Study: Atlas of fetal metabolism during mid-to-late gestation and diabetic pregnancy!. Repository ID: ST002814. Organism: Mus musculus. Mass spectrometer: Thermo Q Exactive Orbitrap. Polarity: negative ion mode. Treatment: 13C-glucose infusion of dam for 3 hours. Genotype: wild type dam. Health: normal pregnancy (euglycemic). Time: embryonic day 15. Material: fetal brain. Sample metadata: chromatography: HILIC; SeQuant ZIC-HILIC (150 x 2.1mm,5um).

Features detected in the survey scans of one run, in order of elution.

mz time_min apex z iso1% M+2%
528.456 9.59 5.2e4 - - -
458.027 9.59 5.1e4 - - -
184.966 9.59 4.5e4 - - -
583.962 9.59 4.2e4 - - -
346.054 9.59 3.8e4 - - -
392.901 9.59 3.3e4 - - -
532.971 9.59 3.2e4 - - -
126.497 9.59 3.0e4 - - -
465.473 9.59 3.0e4 - - -
429.029 9.59 2.9e4 - - -
323.027 9.59 2.8e4 - - -
252.991 9.59 2.5e4 - - -
559.904 9.59 2.3e4 - - -
645.920 9.59 2.3e4 - - -
272.479 9.59 2.2e4 - - -
561.943 9.59 1.9e4 - - -
467.042 9.65 1.2e5 1 49 -
317.097 9.65 9.4e4 - - -
175.034 9.65 9.4e4 - - -
766.015 9.65 8.6e4 1 43 -
318.999 9.65 5.2e4 - - -
271.999 9.65 4.4e4 - - -
176.038 9.65 4.3e4 - - -
470.051 9.65 3.9e4 - - -
469.047 9.65 3.8e4 - - -
459.031 9.65 3.6e4 - - -
480.969 9.65 3.6e4 - - -
748.052 9.65 3.6e4 - - -
781.455 9.65 3.4e4 - - -
264.979 9.65 3.0e4 - - -
177.041 9.65 2.7e4 - - -
308.977 9.65 2.7e4 - - -
769.024 9.65 2.7e4 - - -
258.976 9.65 2.1e4 - - -
91.029 9.65 1.7e4 - - -
281.266 9.65 1.5e4 - - -
144.065 9.65 1.5e4 - - -
264.038 9.70 2.0e5 - - -
282.028 9.70 1.6e5 - - -
296.007 9.70 9.6e4 - - -
